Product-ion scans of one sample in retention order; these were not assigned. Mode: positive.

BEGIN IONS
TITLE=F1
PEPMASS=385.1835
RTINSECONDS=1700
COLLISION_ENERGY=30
123.0417 100
183.0625 99
97.0643 86
109.0647 86
END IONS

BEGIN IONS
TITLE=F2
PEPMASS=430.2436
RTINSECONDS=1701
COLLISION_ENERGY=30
88.1119 100
324.7576 50
77.9288 49
246.9921 48
241.2449 44
END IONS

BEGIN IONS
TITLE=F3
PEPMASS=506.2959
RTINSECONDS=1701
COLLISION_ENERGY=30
97.0649 100
88.1119 65
115.0759 56
54.9234 48
END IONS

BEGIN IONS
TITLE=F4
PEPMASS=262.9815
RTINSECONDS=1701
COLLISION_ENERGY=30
104.9921 100
132.1377 26
177.7803 23
149.9151 22
END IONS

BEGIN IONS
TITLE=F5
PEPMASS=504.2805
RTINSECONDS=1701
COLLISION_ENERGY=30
88.1120 100
59.0603 38
69.9110 31
97.0646 30
END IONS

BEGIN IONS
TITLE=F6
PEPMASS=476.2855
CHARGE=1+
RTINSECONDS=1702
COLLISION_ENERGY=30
88.1121 100
74.0963 84
59.0605 71
108.1026 56
246.0077 56
169.0850 55
132.8268 50
END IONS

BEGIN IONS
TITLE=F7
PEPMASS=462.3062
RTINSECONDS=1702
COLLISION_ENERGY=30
88.1121 100
97.0656 47
102.1279 47
99.0442 46
84.9818 34
318.2938 32
END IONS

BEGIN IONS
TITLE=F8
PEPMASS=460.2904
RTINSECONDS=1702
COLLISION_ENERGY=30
88.1122 100
119.0853 83
89.8625 40
179.8186 39
219.0878 37
102.9780 36
END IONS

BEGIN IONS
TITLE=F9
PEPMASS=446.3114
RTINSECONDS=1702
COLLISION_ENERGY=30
88.1121 100
53.3321 28
118.3404 25
END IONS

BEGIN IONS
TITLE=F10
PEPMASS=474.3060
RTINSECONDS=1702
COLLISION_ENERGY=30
88.1120 100
59.0605 40
448.9933 38
359.2968 36
74.0962 33
93.8773 32
267.1956 32
353.6955 30
END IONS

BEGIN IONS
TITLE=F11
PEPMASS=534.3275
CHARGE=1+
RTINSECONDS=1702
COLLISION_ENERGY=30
74.0962 100
97.0650 97
145.1043 69
115.0759 66
END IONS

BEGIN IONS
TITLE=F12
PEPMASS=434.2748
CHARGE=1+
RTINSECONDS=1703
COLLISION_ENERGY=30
88.1116 100
74.0965 90
59.0602 52
97.0648 49
99.0441 48
END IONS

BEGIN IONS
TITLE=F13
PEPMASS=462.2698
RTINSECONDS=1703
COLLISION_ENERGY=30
88.1121 100
145.0682 44
450.1870 43
207.2208 40
437.3745 39
237.1897 38
115.0048 37
END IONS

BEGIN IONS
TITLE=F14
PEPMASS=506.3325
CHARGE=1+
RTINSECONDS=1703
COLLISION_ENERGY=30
88.1121 100
59.0604 46
97.0651 42
126.1559 34
END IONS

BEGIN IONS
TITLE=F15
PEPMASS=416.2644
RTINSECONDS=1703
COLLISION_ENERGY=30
88.1120 100
102.1271 41
186.1257 37
58.1068 33
58.3329 31
60.4540 30
END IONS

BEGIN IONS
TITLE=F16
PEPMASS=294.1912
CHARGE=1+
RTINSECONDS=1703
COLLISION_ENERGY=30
153.7811 100
53.1405 96
132.7754 96
68.0741 87
53.6412 82
END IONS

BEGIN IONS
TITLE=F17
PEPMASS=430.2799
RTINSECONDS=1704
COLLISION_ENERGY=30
88.1121 100
59.0605 33
376.2393 33
210.8228 30
END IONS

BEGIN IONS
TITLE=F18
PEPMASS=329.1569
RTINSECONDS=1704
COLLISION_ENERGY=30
114.0649 100
119.1372 97
77.2907 90
114.8750 83
END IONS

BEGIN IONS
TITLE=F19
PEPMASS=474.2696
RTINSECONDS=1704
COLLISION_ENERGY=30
88.1118 100
385.3191 58
131.8290 50
297.8431 48
270.7494 47
END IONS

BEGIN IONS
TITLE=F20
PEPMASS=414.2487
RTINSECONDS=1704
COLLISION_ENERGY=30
88.1122 100
74.0966 40
82.0837 38
148.9056 35
END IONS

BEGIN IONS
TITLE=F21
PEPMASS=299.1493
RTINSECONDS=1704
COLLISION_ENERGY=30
69.2831 100
144.1573 99
83.9494 90
58.2929 89
149.6334 88
116.5077 87
53.5842 81
END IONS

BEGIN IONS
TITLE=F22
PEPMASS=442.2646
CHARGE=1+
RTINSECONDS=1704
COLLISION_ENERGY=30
59.0604 100
416.1515 92
158.7841 91
91.1563 90
73.2802 89
82.3443 88
50.7656 82
END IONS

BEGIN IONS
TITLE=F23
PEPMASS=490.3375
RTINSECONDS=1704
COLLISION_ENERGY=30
88.1124 100
59.0605 47
97.0651 47
294.0239 46
123.0809 45
220.0079 41
56.0836 35
463.1540 34
END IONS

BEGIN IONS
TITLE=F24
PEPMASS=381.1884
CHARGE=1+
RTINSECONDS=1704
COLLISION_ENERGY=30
381.1905 100
129.2439 72
347.9002 71
END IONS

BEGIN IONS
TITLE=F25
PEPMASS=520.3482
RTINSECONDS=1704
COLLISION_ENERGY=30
386.8566 100
323.7383 94
232.7919 92
304.6783 85
352.8844 85
END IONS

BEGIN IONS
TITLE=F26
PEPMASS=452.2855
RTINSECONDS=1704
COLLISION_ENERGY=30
97.0646 100
117.7557 79
208.7902 69
58.6016 68
105.0575 64
93.2580 61
END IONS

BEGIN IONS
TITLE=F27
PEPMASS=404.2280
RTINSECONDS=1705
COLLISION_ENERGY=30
88.1120 100
115.0757 50
97.0649 44
137.0970 38
288.1641 28
END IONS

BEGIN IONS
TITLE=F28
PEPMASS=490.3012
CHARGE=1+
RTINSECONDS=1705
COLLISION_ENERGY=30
88.1120 100
59.7014 41
123.0805 40
63.6343 40
73.1906 37
187.5872 36
220.2352 33
182.7254 33
END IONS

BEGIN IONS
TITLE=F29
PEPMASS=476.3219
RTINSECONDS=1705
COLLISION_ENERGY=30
88.1121 100
59.0605 88
99.0441 73
258.1120 59
70.0222 57
123.0798 57
END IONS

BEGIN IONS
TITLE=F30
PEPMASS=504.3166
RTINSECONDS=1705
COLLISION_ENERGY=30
88.1120 100
59.0601 66
383.9724 62
128.8834 52
166.1679 50
70.9441 48
74.0969 45
END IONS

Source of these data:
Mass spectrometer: Thermo Orbitrap ID-X Tribrid
Method: positive mode lipidomics, C18
Run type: pooled QC
Sample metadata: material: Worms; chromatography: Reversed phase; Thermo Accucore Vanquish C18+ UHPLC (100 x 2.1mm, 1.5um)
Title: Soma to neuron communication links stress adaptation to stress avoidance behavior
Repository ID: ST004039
